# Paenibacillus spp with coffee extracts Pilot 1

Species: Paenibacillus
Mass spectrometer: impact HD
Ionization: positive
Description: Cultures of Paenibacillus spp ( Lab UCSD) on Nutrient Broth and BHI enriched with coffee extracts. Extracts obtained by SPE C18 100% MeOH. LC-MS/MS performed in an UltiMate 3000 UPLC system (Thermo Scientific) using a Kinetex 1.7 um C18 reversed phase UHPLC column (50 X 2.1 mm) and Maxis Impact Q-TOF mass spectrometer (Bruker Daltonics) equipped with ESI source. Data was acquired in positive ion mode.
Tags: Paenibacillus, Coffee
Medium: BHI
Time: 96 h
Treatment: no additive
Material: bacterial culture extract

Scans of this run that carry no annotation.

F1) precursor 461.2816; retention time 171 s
[70.0215:32.3]|[72.0378:5.4]|[86.0563:11.7]|[98.0218:8.8]|[110.0357:84.5]|[111.0384:6.4]|[120.0469:13.2]|[126.0220:9.3]|[129.0694:7.6]|[136.0444:6.4]|[138.0346:10.0]|[159.0639:6.6]|[169.1064:27.9]|[170.0338:5.1]|[178.1082:37.8]|[179.1108:4.9]|[183.1241:16.8]|[195.0896:6.1]|[197.1050:15.0]|[198.1609:10.1]|[206.1063:9.2]|[211.1232:7.8]|[223.1344:92.4]|[224.1371:12.3]|[229.1342:7.8]|[245.1101:10.8]|[251.1323:51.1]|[252.1353:7.0]|[263.1218:100.0]|[264.0857:22.4]|[264.1258:15.1]|[319.0841:8.1]|[330.1799:5.8]|[348.1790:9.4]|[360.1815:52.2]|[361.1850:9.0]

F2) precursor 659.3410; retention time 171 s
[70.0216:7.7]|[171.0858:5.3]|[217.1120:23.4]|[218.1150:4.2]|[245.0950:100.0]|[246.0990:14.3]|[268.1487:8.2]|[392.1720:5.7]|[489.2297:12.8]|[490.2321:4.3]

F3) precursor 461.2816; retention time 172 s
[70.0214:36.1]|[84.0402:6.0]|[86.0567:16.2]|[98.0223:9.5]|[110.0359:100.0]|[120.0465:20.5]|[126.0222:10.4]|[129.0694:16.7]|[136.0444:9.0]|[138.0339:9.0]|[157.0690:6.7]|[159.0634:9.4]|[169.1068:33.5]|[170.0334:6.4]|[178.1078:37.5]|[183.1245:14.0]|[195.0879:5.8]|[197.1043:12.6]|[198.1610:7.0]|[206.1044:7.8]|[211.1226:8.8]|[217.1119:6.2]|[223.1346:91.5]|[224.1373:13.1]|[229.1343:7.4]|[245.1104:11.8]|[251.1314:46.3]|[252.1364:8.7]|[263.1221:92.0]|[264.0834:16.8]|[264.1260:12.0]|[319.0855:6.9]|[330.1782:9.4]|[348.1826:9.7]|[360.1807:46.9]|[361.1856:10.0]

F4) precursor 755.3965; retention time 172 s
[70.0215:5.4]|[86.0563:7.1]|[159.0636:4.2]|[167.0544:8.3]|[184.0831:13.6]|[195.0529:5.2]|[201.1008:5.3]|[212.0811:67.5]|[213.0836:7.2]|[229.1344:100.0]|[230.1378:15.2]|[244.1102:32.2]|[245.1111:4.4]|[264.0847:22.0]|[309.1344:4.9]|[316.1372:7.1]|[325.1729:4.0]|[343.1864:7.7]|[413.1965:4.9]|[423.2174:4.9]|[440.2436:70.8]|[441.2465:17.9]|[527.2432:8.0]|[755.3968:5.2]

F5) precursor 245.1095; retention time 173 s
[70.0216:19.4]|[98.0221:24.4]|[103.0173:12.0]|[120.0469:89.1]|[121.0503:5.6]|[153.0372:15.5]|[154.0448:100.0]|[155.0482:5.5]|[172.0853:16.2]|[217.1120:5.2]|[245.1094:5.8]

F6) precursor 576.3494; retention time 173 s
[70.0215:4.1]|[110.0359:39.1]|[116.0361:14.9]|[138.0350:8.2]|[178.1083:22.5]|[183.1241:66.6]|[184.1277:8.7]|[206.1066:6.4]|[211.1222:73.2]|[212.1254:10.0]|[223.1347:100.0]|[224.1378:14.9]|[229.1346:12.1]|[251.1321:79.3]|[252.1349:12.3]|[326.1949:33.6]|[327.1978:6.5]|[439.2851:4.1]|[461.2817:11.9]|[576.3488:12.7]

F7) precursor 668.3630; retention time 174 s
[70.0214:5.1]|[167.0544:7.7]|[184.0831:12.3]|[195.0529:7.1]|[201.1004:9.5]|[212.0811:55.8]|[213.0840:6.9]|[229.1345:100.0]|[230.1376:14.9]|[309.1338:6.8]|[326.1589:6.3]|[343.1863:7.8]|[440.2437:35.1]|[441.2466:9.4]

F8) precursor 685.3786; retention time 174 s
[70.0222:4.7]|[86.0562:11.4]|[120.0467:4.3]|[155.0532:4.6]|[171.0498:5.0]|[185.1400:4.6]|[197.1041:4.6]|[215.1181:26.8]|[216.1201:4.2]|[227.0816:5.6]|[229.1336:5.9]|[231.0774:47.8]|[232.0809:5.9]|[243.1151:100.0]|[244.1172:16.6]|[330.1526:7.0]|[356.2073:40.6]|[357.2118:8.8]|[427.2833:5.3]|[455.2813:8.6]

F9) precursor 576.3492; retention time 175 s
[70.0215:6.6]|[110.0357:45.2]|[116.0360:17.3]|[138.0351:8.7]|[178.1083:26.1]|[183.1242:70.3]|[184.1276:10.3]|[206.1067:6.7]|[211.1221:72.4]|[212.1258:9.8]|[223.1346:100.0]|[224.1376:15.7]|[229.1346:14.4]|[251.1320:72.5]|[252.1352:13.0]|[326.1949:29.2]|[327.1987:5.7]|[461.2811:10.1]|[576.3479:11.4]

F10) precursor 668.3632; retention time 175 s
[70.0216:9.9]|[120.0467:4.9]|[167.0541:7.6]|[171.0502:4.4]|[183.1246:4.9]|[184.0833:13.0]|[195.0521:7.3]|[201.1000:11.3]|[212.0810:52.1]|[213.0840:6.5]|[229.1347:100.0]|[230.1380:14.9]|[243.1146:5.5]|[244.1104:10.3]|[245.0948:6.1]|[309.1349:7.1]|[326.1590:6.5]|[341.1708:7.8]|[343.1862:6.4]|[440.2444:33.8]|[441.2459:9.7]

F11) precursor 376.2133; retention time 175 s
[70.0214:33.4]|[86.0562:10.3]|[103.0177:4.0]|[120.0468:68.0]|[121.0503:5.7]|[129.0697:4.2]|[183.1239:10.1]|[217.1119:11.4]|[229.1345:100.0]|[230.1372:9.9]|[263.1214:11.3]

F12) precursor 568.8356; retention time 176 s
[70.0215:7.9]|[129.0699:6.6]|[133.0288:6.1]|[198.1007:4.0]|[213.0653:14.0]|[226.0984:22.4]|[230.0933:100.0]|[231.0963:12.3]|[339.1914:14.7]|[468.2403:25.5]|[469.2428:6.7]

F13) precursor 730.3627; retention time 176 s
[70.0215:8.4]|[129.0699:8.4]|[147.0830:11.2]|[217.1122:26.7]|[218.1153:4.1]|[226.1345:16.5]|[244.1469:100.0]|[245.1093:5.9]|[245.1501:13.5]|[340.1212:20.8]|[391.2256:5.2]|[459.2013:4.7]|[488.2826:13.3]|[489.2856:4.0]|[730.3614:77.9]

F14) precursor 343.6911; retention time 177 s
[70.0215:50.6]|[112.0516:27.0]|[115.0519:4.0]|[120.0469:10.5]|[127.0537:12.9]|[140.0513:7.2]|[142.0670:9.2]|[154.0686:9.2]|[155.0530:20.6]|[157.0800:16.3]|[169.0816:51.9]|[170.0842:4.4]|[183.1241:5.5]|[186.1103:23.7]|[197.0798:39.2]|[214.1082:100.0]|[215.1104:8.7]|[217.1121:16.3]|[229.1345:44.8]|[230.1377:4.5]|[274.1390:5.6]|[294.1416:5.4]|[310.1853:5.9]|[311.1691:18.8]

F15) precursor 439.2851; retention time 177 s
[70.0216:14.9]|[86.0564:12.2]|[116.0361:17.8]|[126.0219:4.1]|[183.1241:100.0]|[184.1274:12.5]|[211.1220:84.4]|[212.1252:10.0]|[229.1346:15.2]|[324.2154:8.7]|[326.1948:8.1]

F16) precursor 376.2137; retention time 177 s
[70.0213:38.2]|[86.0559:8.0]|[103.0170:4.6]|[120.0468:77.1]|[121.0504:6.7]|[183.1239:11.3]|[217.1116:11.1]|[229.1342:100.0]|[230.1371:10.4]|[263.1216:26.6]

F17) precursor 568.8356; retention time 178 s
[70.0214:10.0]|[129.0698:9.1]|[133.0287:6.8]|[198.1006:4.7]|[213.0653:14.9]|[226.0981:30.0]|[227.1006:4.7]|[230.0934:100.0]|[231.0779:60.6]|[232.0816:5.9]|[243.1174:4.5]|[339.1913:21.4]|[340.1941:4.3]|[468.2403:35.4]|[469.2423:9.7]|[553.3335:4.5]

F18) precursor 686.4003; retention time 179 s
[70.0217:1.6]|[112.0518:2.9]|[154.0684:0.8]|[155.0530:2.9]|[157.0800:3.8]|[169.0816:6.5]|[183.1239:0.7]|[186.1102:0.8]|[197.0798:7.9]|[198.0840:0.9]|[214.1084:1.9]|[217.1118:2.0]|[229.1346:13.8]|[230.1370:1.7]|[245.1102:1.4]|[294.1417:0.9]|[302.1362:1.3]|[371.1984:1.1]|[376.2145:1.0]|[399.1964:0.8]|[413.2230:6.1]|[414.2242:1.6]|[430.2493:2.7]|[431.2544:0.8]|[441.2195:2.8]|[442.2214:0.8]|[458.2458:2.0]|[476.2552:0.7]|[556.2857:4.1]|[557.2891:1.7]|[573.3140:11.4]|[574.3165:4.2]|[669.3734:13.8]|[670.3761:5.9]|[671.3792:0.8]|[686.4002:100.0]

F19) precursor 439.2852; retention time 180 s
[70.0215:17.9]|[86.0564:16.0]|[98.0226:4.6]|[116.0362:20.6]|[126.0217:4.3]|[183.1242:100.0]|[184.1277:12.0]|[211.1223:76.9]|[212.1252:10.0]|[229.1346:15.7]|[324.2165:7.0]|[326.1953:6.2]

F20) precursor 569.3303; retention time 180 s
[70.0215:7.9]|[129.0699:7.5]|[213.0648:4.3]|[226.0984:24.0]|[230.0937:23.2]|[231.0776:100.0]|[232.0806:11.3]|[243.1162:8.5]|[339.1913:16.3]|[356.2096:4.7]|[468.2406:27.4]|[469.2435:7.6]

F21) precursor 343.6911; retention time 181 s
[70.0215:60.6]|[112.0517:30.5]|[115.0518:4.2]|[120.0469:11.5]|[127.0536:15.3]|[140.0515:7.6]|[142.0664:8.3]|[154.0686:9.3]|[155.0531:23.1]|[157.0802:17.6]|[169.0815:53.7]|[170.0843:5.3]|[183.1237:4.4]|[186.1103:25.2]|[197.0800:36.9]|[214.1083:100.0]|[215.1104:8.1]|[217.1123:15.6]|[229.1343:41.4]|[274.1389:5.4]|[294.1418:5.2]|[310.1850:5.4]|[311.1692:17.1]

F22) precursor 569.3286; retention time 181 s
[70.0214:8.5]|[129.0696:6.6]|[226.0980:23.1]|[230.0932:18.7]|[231.0775:100.0]|[232.0805:11.0]|[243.1160:9.0]|[339.1911:14.0]|[356.2076:5.8]|[468.2406:24.0]|[469.2431:6.8]

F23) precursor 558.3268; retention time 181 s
[70.0215:8.1]|[126.0220:5.8]|[171.1229:8.0]|[195.0888:5.4]|[199.1206:4.1]|[263.1220:100.0]|[264.1253:18.4]|[360.1813:85.7]|[361.1844:21.4]

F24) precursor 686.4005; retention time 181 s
[70.0213:2.4]|[112.0516:3.0]|[120.0472:2.9]|[155.0537:2.9]|[157.0799:3.9]|[169.0816:5.0]|[195.0896:1.6]|[197.0796:7.5]|[214.1084:1.7]|[217.1126:2.4]|[226.0984:2.1]|[229.1345:13.5]|[230.1383:1.6]|[245.1105:1.6]|[269.0901:2.3]|[278.1349:2.3]|[296.1473:1.3]|[302.1364:1.6]|[331.1493:3.5]|[363.1673:1.5]|[380.1620:1.3]|[397.1575:1.7]|[413.2223:5.4]|[414.2247:1.6]|[428.2067:6.2]|[429.2097:1.5]|[430.2491:3.0]|[441.2175:2.8]|[458.2443:1.9]|[556.2874:4.2]|[557.2880:1.5]|[573.3128:11.4]|[574.3153:4.0]|[669.3730:13.5]|[670.3756:6.0]|[686.3996:100.0]

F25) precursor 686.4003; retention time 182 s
[70.0215:2.8]|[112.0516:3.1]|[120.0471:4.6]|[155.0540:2.9]|[157.0801:4.2]|[169.0819:5.6]|[195.0889:2.9]|[197.0798:7.6]|[214.1079:2.2]|[217.1115:2.5]|[226.0981:4.9]|[229.1345:13.2]|[235.0985:2.2]|[245.1097:2.2]|[269.0900:4.0]|[278.1341:3.4]|[296.1465:2.7]|[323.1575:2.9]|[331.1491:5.9]|[363.1670:2.8]|[380.1622:2.6]|[395.2204:2.8]|[397.1587:3.3]|[413.2215:5.9]|[428.2072:11.4]|[429.2083:2.7]|[430.2496:2.5]|[441.2206:2.9]|[458.2448:2.2]|[556.2858:4.4]|[573.3122:12.7]|[574.3165:4.2]|[669.3738:13.5]|[670.3746:5.1]|[673.3425:2.4]|[686.3998:100.0]

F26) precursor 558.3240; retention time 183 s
[70.0215:15.5]|[120.0468:7.0]|[126.0219:5.8]|[129.0699:4.6]|[136.0444:49.6]|[137.0481:4.9]|[147.0834:4.2]|[155.0529:17.1]|[171.1227:7.2]|[183.1242:15.3]|[195.0888:5.4]|[199.1211:4.0]|[217.1118:27.1]|[218.1155:5.2]|[226.1348:4.6]|[235.1245:19.2]|[240.1512:4.6]|[244.1466:22.1]|[245.1098:10.6]|[252.1163:10.8]|[263.1219:100.0]|[264.1250:19.0]|[337.2121:29.0]|[338.2149:6.9]|[360.1811:80.2]|[361.1843:19.2]|[365.2080:17.0]

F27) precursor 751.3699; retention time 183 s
[70.0213:14.3]|[120.0476:8.2]|[136.0443:23.9]|[166.0587:32.0]|[169.1066:39.6]|[181.0712:7.7]|[197.1054:38.3]|[198.1053:6.6]|[209.0704:16.1]|[226.0980:15.4]|[229.1333:7.0]|[233.1089:38.9]|[234.1127:8.2]|[244.1100:8.9]|[261.1060:59.3]|[262.1097:8.8]|[263.1222:83.7]|[264.1254:17.0]|[310.1982:6.5]|[326.1592:68.1]|[327.1615:14.8]|[342.1695:13.0]|[343.1859:40.5]|[344.1877:9.5]|[360.1814:36.2]|[374.1621:12.8]|[392.1721:14.3]|[461.2345:20.1]|[462.2386:6.6]|[489.2298:100.0]|[490.2341:30.4]|[491.2344:5.9]|[539.3162:9.0]|[588.3015:13.9]|[589.3051:5.8]|[751.3668:72.2]

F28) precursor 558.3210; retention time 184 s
[70.0217:13.8]|[72.0374:4.4]|[120.0467:8.0]|[129.0697:5.7]|[136.0443:70.5]|[137.0480:8.1]|[147.0831:4.3]|[155.0531:16.6]|[171.1229:6.3]|[183.1241:16.9]|[199.1209:4.2]|[217.1122:44.7]|[218.1156:8.0]|[226.1343:5.4]|[229.1341:6.8]|[235.1247:35.9]|[236.1278:7.9]|[244.1470:30.1]|[245.1095:17.6]|[245.1496:4.6]|[246.1122:4.4]|[252.1161:13.5]|[263.1220:77.1]|[264.1249:13.8]|[304.6782:5.9]|[337.2117:39.9]|[338.2140:10.2]|[360.1813:100.0]|[361.1845:25.0]|[365.2090:29.2]|[366.2117:6.2]|[426.7450:8.8]|[427.2467:6.6]|[511.3200:5.5]

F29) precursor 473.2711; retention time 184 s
[70.0216:22.7]|[120.0467:12.7]|[127.0538:9.3]|[155.0528:13.6]|[169.1064:4.4]|[183.1241:8.2]|[217.1117:33.3]|[218.1155:5.4]|[229.1342:100.0]|[230.1376:14.4]|[245.1091:8.9]|[376.2121:4.1]|[410.2424:5.9]

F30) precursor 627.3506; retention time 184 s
[70.0216:7.5]|[120.0466:5.9]|[127.0538:7.0]|[155.0526:31.1]|[183.1243:6.3]|[217.1119:29.8]|[218.1147:8.0]|[229.1343:100.0]|[230.1380:12.6]|[240.1516:4.0]|[245.1095:22.2]|[246.1125:5.4]|[252.1164:6.4]|[270.1286:5.3]|[286.1608:46.9]|[287.1636:8.1]|[337.2108:9.7]|[365.2077:5.2]|[383.2196:97.2]|[384.2224:22.1]|[399.1949:5.3]|[530.2944:8.9]|[624.0336:5.6]|[627.3505:15.8]

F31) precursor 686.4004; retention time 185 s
[70.0214:6.6]|[120.0469:9.3]|[169.0814:5.8]|[183.1248:6.2]|[195.0894:6.0]|[197.0792:7.3]|[199.0848:6.1]|[211.1223:5.0]|[212.1179:4.5]|[217.1118:6.8]|[226.0983:9.5]|[229.1345:15.2]|[235.0997:4.9]|[245.1089:6.1]|[249.0806:4.6]|[269.0904:8.7]|[278.1340:8.1]|[296.1457:5.3]|[323.1583:6.5]|[331.1493:10.8]|[363.1671:6.0]|[364.1764:13.2]|[380.1621:5.4]|[395.2207:6.0]|[397.1560:6.6]|[413.2222:7.3]|[428.2067:23.9]|[429.2084:5.8]|[485.2366:4.2]|[556.2878:5.2]|[573.3129:15.9]|[574.3185:5.0]|[669.3727:13.0]|[670.3765:6.6]|[673.3436:4.7]|[686.3990:100.0]

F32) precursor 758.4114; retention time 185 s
[199.0844:9.8]|[217.1123:18.5]|[227.0824:28.1]|[229.0978:6.3]|[245.1091:13.4]|[247.1106:4.9]|[268.1489:9.6]|[344.1704:100.0]|[345.1732:18.8]|[387.2300:4.3]|[491.2457:7.0]|[588.3014:32.0]|[589.3030:15.5]|[758.4109:5.9]

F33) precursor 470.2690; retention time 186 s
[70.0215:16.4]|[120.0468:6.8]|[127.0539:8.6]|[155.0531:15.2]|[183.1239:6.1]|[217.1126:19.7]|[229.1344:100.0]|[230.1377:10.5]|[245.1095:7.1]|[342.1911:8.2]|[410.2431:11.1]|[467.2677:5.9]

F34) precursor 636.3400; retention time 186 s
[70.0214:7.8]|[116.0361:10.0]|[120.0468:15.7]|[136.0444:10.5]|[233.1086:100.0]|[233.1454:15.8]|[234.1117:17.5]|[261.1060:60.8]|[261.1425:13.8]|[262.1094:11.6]|[279.1180:19.0]|[358.2011:5.7]|[376.1770:26.1]|[377.1804:6.7]

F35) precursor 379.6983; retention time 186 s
[70.0216:39.5]|[72.0377:26.4]|[84.0035:8.0]|[86.0560:6.4]|[102.0177:10.6]|[118.0520:18.8]|[120.0471:25.9]|[129.0697:4.3]|[141.0715:9.5]|[143.0876:31.2]|[169.0706:14.3]|[169.1068:11.6]|[171.0864:22.8]|[183.0874:16.0]|[194.0994:4.8]|[197.1052:7.8]|[199.0846:35.5]|[217.1122:100.0]|[218.1156:16.5]|[227.0822:37.8]|[228.0851:4.5]|[229.0979:23.8]|[229.1326:4.0]|[245.1099:51.0]|[246.1133:6.4]|[247.1105:4.8]|[268.1487:22.0]|[288.1542:4.0]|[316.1521:9.1]|[326.1586:8.3]|[342.1678:4.3]|[344.1702:19.7]|[374.1626:4.6]

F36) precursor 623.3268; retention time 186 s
[70.0215:9.6]|[116.0360:13.5]|[120.0467:8.4]|[136.0443:27.4]|[217.1121:100.0]|[218.1151:13.5]|[229.1342:6.4]|[233.1088:4.1]|[235.1246:25.5]|[245.1097:69.2]|[246.1128:9.9]|[261.1068:5.6]|[263.1218:43.0]|[264.1249:6.4]|[360.1813:31.4]|[361.1842:7.3]|[383.2198:5.1]|[393.9619:4.6]|[455.9819:4.4]|[475.9876:4.4]|[477.9842:7.8]|[540.0032:19.5]|[558.0145:6.2]

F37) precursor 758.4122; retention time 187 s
[70.0212:4.7]|[199.0847:10.6]|[217.1121:19.7]|[227.0824:31.0]|[229.0982:6.6]|[229.1344:6.9]|[245.1091:13.2]|[247.1109:5.2]|[268.1490:9.5]|[326.1586:4.4]|[344.1705:100.0]|[345.1734:18.9]|[387.2302:4.2]|[491.2456:7.0]|[588.3016:26.8]|[589.3033:11.9]|[758.4120:5.0]

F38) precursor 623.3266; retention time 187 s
[70.0214:9.4]|[116.0361:13.0]|[120.0469:8.2]|[136.0444:26.8]|[217.1123:100.0]|[218.1156:13.5]|[229.1349:4.7]|[233.1091:4.1]|[235.1247:26.0]|[245.1098:69.5]|[246.1130:10.4]|[261.1068:5.1]|[263.1220:41.4]|[264.1247:6.5]|[360.1814:29.9]|[361.1833:6.2]|[393.9612:7.4]|[413.9689:4.8]|[415.9656:4.8]|[455.9828:6.5]|[475.9885:7.6]|[477.9848:12.7]|[540.0040:32.5]|[558.0148:12.4]

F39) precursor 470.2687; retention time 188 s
[70.0216:20.2]|[86.0558:4.6]|[116.0363:4.7]|[120.0469:10.1]|[127.0539:12.1]|[129.0699:4.3]|[155.0527:19.1]|[183.1242:9.9]|[217.1119:13.1]|[229.1345:100.0]|[230.1374:11.8]|[245.1101:5.2]|[254.1330:5.0]|[342.1902:9.2]|[342.6944:4.2]|[390.7204:4.4]|[393.2152:4.4]|[410.2431:12.2]|[439.2708:4.8]|[467.2661:8.3]

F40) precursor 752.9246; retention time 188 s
[70.0214:5.2]|[173.1029:5.1]|[215.1174:100.0]|[216.1210:13.1]|[217.1140:6.4]|[226.0985:18.8]|[227.0827:7.2]|[229.1342:21.6]|[230.0938:6.2]|[308.1830:5.2]|[316.1729:13.8]|[326.1951:7.4]|[331.1490:4.8]|[340.1510:36.4]|[341.1537:7.8]|[344.1707:39.4]|[357.1785:5.7]|[409.2355:5.8]|[425.2435:11.6]|[453.2401:38.4]|[454.2422:11.6]|[522.2653:11.4]|[523.2556:5.2]|[530.2950:7.9]|[537.2999:10.1]|[540.2761:10.5]|[541.2880:4.9]|[588.3011:16.6]|[620.3395:9.1]|[625.3650:6.7]|[635.3514:19.5]|[636.3436:12.7]|[638.3503:24.9]|[639.3535:9.0]|[653.3621:42.6]|[654.3644:16.6]
